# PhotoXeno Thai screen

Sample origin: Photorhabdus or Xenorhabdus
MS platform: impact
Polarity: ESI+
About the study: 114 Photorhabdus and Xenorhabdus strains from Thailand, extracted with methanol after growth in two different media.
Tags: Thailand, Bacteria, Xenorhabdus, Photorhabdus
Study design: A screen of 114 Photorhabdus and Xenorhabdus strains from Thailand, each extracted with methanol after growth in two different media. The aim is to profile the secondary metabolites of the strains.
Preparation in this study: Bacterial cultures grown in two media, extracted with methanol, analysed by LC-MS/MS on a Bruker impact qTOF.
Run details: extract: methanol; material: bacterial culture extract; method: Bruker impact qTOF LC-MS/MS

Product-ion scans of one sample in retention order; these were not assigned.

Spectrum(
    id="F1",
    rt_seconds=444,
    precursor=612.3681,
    mz=np.array([102.066,117.091,124.080,133.085,144.076,146.093,155.099,166.090,168.107,177.112,188.103,199.125,221.139,232.128,243.151,265.165,610.006,610.341]),
    intensity=np.array([472,89,533,1000,159,377,326,117,179,624,129,232,302,83,159,143,118,143])
)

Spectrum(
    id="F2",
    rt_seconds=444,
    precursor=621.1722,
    mz=np.array([102.066,117.090,124.080,133.085,144.076,146.093,155.098,166.090,168.107,177.112,188.103,190.120,199.125,221.138,232.130,243.151,265.165,321.073]),
    intensity=np.array([454,92,507,1000,113,348,329,157,200,643,148,101,250,342,95,127,171,246])
)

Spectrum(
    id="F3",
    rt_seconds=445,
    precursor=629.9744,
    mz=np.array([102.066,117.090,124.080,133.085,144.076,146.093,155.099,166.090,168.106,177.112,188.103,190.120,199.125,210.116,212.133,221.139,243.150,265.164]),
    intensity=np.array([461,88,517,1000,132,386,380,163,209,655,139,141,268,113,74,331,144,165])
)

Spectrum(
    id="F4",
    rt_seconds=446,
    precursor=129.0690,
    mz=np.array([99.021,100.998,102.047,102.122,103.013,103.048,115.052,116.058,126.045,127.055,129.065]),
    intensity=np.array([148,211,155,63,99,204,197,577,155,331,1000])
)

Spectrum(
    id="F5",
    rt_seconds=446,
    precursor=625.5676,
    mz=np.array([102.066,117.090,124.080,133.085,144.076,146.093,155.098,166.090,168.107,177.112,188.103,199.125,210.116,221.138,243.151,265.164,321.072,322.077]),
    intensity=np.array([352,101,494,1000,201,338,338,218,199,626,160,214,108,352,143,156,109,124])
)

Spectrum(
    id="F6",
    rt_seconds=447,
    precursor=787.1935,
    mz=np.array([102.066,113.058,117.090,124.079,133.086,144.076,146.094,155.100,166.090,168.107,177.113,188.103,199.125,221.137,232.130,243.151,265.165,299.091]),
    intensity=np.array([242,149,185,241,1000,148,275,215,189,250,743,207,253,227,172,122,168,188])
)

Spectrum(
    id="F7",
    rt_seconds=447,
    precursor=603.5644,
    mz=np.array([102.067,117.090,124.080,133.085,144.077,146.094,155.098,166.090,168.108,177.113,188.105,190.121,199.126,210.116,221.138,232.130,243.151,265.163]),
    intensity=np.array([449,84,552,1000,169,415,344,209,135,627,139,84,172,125,330,109,120,120])
)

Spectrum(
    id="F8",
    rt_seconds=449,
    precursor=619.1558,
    mz=np.array([102.066,111.071,117.090,124.079,133.085,144.076,146.093,150.058,155.099,166.090,168.105,177.112,188.102,210.116,221.138,321.073,322.076,339.084]),
    intensity=np.array([242,25,35,187,328,72,82,23,49,81,45,107,37,28,27,1000,160,45])
)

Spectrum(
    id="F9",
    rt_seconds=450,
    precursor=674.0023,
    mz=np.array([102.066,117.090,124.080,133.085,144.076,146.093,155.099,166.090,168.107,177.112,188.103,190.120,199.125,210.117,221.139,243.151,254.143,265.164]),
    intensity=np.array([413,114,508,1000,187,523,315,224,213,717,218,105,295,122,385,131,90,244])
)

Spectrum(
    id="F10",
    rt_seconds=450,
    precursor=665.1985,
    mz=np.array([102.066,124.080,133.085,144.076,146.093,155.098,166.090,168.107,177.112,188.103,190.120,199.125,210.116,221.138,232.128,243.151,254.143,265.165]),
    intensity=np.array([375,479,1000,171,323,286,218,212,688,174,137,212,150,361,193,136,112,151])
)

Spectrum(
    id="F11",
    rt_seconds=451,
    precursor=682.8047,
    mz=np.array([102.066,117.089,124.080,133.084,144.076,146.093,155.098,166.090,168.106,177.112,188.103,190.119,199.126,210.116,221.138,232.129,243.151,265.165]),
    intensity=np.array([366,134,376,1000,208,286,255,232,194,618,152,111,176,139,398,124,154,196])
)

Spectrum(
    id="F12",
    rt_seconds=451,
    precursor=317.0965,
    mz=np.array([95.084,115.053,116.015,117.017,120.077,128.061,129.069,144.010,147.081,156.080,157.064,162.021,214.068,215.010,273.034,274.048,302.042,317.094]),
    intensity=np.array([183,190,1000,221,216,259,419,404,234,302,251,627,911,198,190,193,625,589])
)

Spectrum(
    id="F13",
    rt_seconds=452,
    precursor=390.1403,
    mz=np.array([105.033,123.005,129.068,149.023,157.064,159.046,160.077,163.055,170.989,173.060,174.063,201.055,202.059,216.124,232.134,303.125,387.283,388.116]),
    intensity=np.array([22,47,32,109,34,36,22,27,22,797,115,1000,143,22,43,22,24,22])
)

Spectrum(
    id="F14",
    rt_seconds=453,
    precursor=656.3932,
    mz=np.array([102.066,117.090,124.080,133.085,144.076,146.093,155.099,166.091,168.107,177.113,188.104,190.119,199.125,212.133,221.138,243.150,254.141,265.164]),
    intensity=np.array([335,186,533,1000,179,333,257,148,176,605,111,149,207,118,343,138,90,142])
)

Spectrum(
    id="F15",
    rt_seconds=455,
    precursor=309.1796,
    mz=np.array([104.051,105.067,115.054,116.014,117.069,120.079,125.059,129.069,133.031,138.015,143.070,155.041,159.077,162.113,209.061,228.105,270.150,309.179]),
    intensity=np.array([257,302,177,219,649,336,170,283,211,509,162,1000,174,166,166,287,694,513])
)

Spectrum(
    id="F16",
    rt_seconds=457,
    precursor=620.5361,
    mz=np.array([102.066,117.089,124.080,133.085,144.076,146.093,155.099,166.090,168.107,177.112,188.104,190.119,199.125,221.139,232.129,243.151,265.165,323.053]),
    intensity=np.array([448,109,492,1000,141,402,305,187,207,557,151,121,239,294,108,111,163,107])
)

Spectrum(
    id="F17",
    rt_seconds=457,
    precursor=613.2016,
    mz=np.array([102.066,117.090,124.080,133.085,144.076,146.093,155.099,166.091,168.107,177.112,188.103,190.120,199.125,210.117,221.138,243.152,299.165,300.169]),
    intensity=np.array([478,96,595,1000,149,452,311,141,187,603,132,145,215,108,278,136,850,105])
)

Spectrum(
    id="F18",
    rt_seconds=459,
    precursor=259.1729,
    mz=np.array([95.084,97.100,104.049,105.032,105.068,115.053,117.069,128.060,129.069,151.075,155.058,156.080,165.054,173.059,183.092,184.096,240.102,241.087]),
    intensity=np.array([190,126,79,941,144,97,109,226,218,101,79,300,140,231,1000,141,135,125])
)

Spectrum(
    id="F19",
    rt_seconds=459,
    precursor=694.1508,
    mz=np.array([102.066,117.091,124.080,133.085,144.077,146.093,155.099,166.090,168.107,177.112,185.164,188.103,199.125,210.117,213.160,221.138,243.152,694.155]),
    intensity=np.array([429,145,501,1000,265,382,255,287,214,659,348,194,156,151,207,287,164,439])
)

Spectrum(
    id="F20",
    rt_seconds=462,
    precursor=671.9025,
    mz=np.array([102.066,117.090,124.080,133.085,144.076,146.093,155.098,166.089,168.106,177.112,188.103,190.119,199.125,221.139,232.131,243.151,265.166,512.124]),
    intensity=np.array([406,157,432,1000,164,288,269,185,127,616,166,109,156,285,117,129,144,151])
)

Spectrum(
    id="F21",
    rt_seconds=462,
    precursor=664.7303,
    mz=np.array([102.066,124.080,133.085,144.077,146.093,155.099,166.090,168.106,175.097,177.113,188.104,190.120,210.115,221.139,351.083,352.088,661.369,661.622]),
    intensity=np.array([883,726,1000,237,476,162,267,104,86,577,264,76,80,106,464,109,80,91])
)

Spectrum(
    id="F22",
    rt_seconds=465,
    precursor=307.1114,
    mz=np.array([105.069,112.021,116.015,118.064,119.084,128.061,129.069,130.065,131.072,144.011,146.096,161.042,162.022,170.096,171.104,176.052,204.084,307.111]),
    intensity=np.array([72,162,1000,62,110,94,82,117,146,208,98,76,191,60,54,70,166,99])
)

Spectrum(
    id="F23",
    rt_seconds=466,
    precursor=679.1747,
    mz=np.array([102.066,117.091,124.080,131.070,133.085,144.076,146.093,155.099,166.090,168.107,177.113,188.103,190.119,210.116,221.139,235.794,351.083,352.087]),
    intensity=np.array([586,104,499,82,1000,361,337,137,363,157,476,198,94,176,117,94,652,155])
)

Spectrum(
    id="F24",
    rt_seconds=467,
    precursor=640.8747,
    mz=np.array([102.066,117.090,124.080,133.085,134.089,144.076,146.093,155.098,166.090,168.107,177.112,188.103,190.120,199.125,210.116,221.139,243.150,265.164]),
    intensity=np.array([486,160,620,1000,79,117,387,313,94,239,610,107,146,187,113,292,123,141])
)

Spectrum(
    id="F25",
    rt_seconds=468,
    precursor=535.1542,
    mz=np.array([102.066,111.071,117.090,124.080,131.069,133.085,134.026,144.075,146.093,155.099,166.090,168.107,177.112,221.138,283.120,324.158,325.163,402.138]),
    intensity=np.array([949,81,118,667,65,1000,108,103,330,183,91,104,308,85,86,170,69,65])
)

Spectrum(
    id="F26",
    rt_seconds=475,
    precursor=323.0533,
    mz=np.array([98.982,105.033,106.046,107.084,111.078,117.069,118.064,129.068,133.034,135.091,150.059,165.090,171.132,189.058,191.166,193.087,273.072,285.283]),
    intensity=np.array([1000,135,165,196,196,296,185,131,142,404,242,135,169,127,161,127,135,185])
)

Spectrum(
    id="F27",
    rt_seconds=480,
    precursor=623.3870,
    mz=np.array([102.066,117.090,124.080,133.085,144.077,146.093,155.098,166.090,168.107,177.112,188.103,221.138,301.071,323.053,324.056,329.184,341.064,623.388]),
    intensity=np.array([839,117,683,1000,174,372,168,164,112,375,84,89,112,967,153,70,66,951])
)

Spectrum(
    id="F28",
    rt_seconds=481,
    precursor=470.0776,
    mz=np.array([102.066,124.081,133.085,146.093,177.109,256.154,257.158,268.036,271.056,286.047,301.071,302.077,305.021,338.194,339.017,342.001,357.030,375.038]),
    intensity=np.array([620,268,362,161,289,821,167,240,268,419,1000,182,161,170,243,158,331,167])
)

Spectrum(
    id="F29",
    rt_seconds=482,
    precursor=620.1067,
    mz=np.array([102.066,115.074,117.090,124.080,131.069,133.085,134.088,144.076,146.093,155.098,166.090,168.106,177.112,188.103,210.115,221.138,301.072,323.052]),
    intensity=np.array([723,67,137,645,78,1000,69,216,283,143,164,107,356,88,55,78,62,302])
)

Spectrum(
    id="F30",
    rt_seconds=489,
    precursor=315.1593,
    mz=np.array([105.070,120.080,130.974,188.016,200.049,208.052,210.038,226.054,240.046,252.044,254.058,270.150,271.150,286.044,295.151,302.040,313.179,315.160]),
    intensity=np.array([77,79,85,98,115,109,98,96,98,92,87,546,200,79,85,228,109,1000])
)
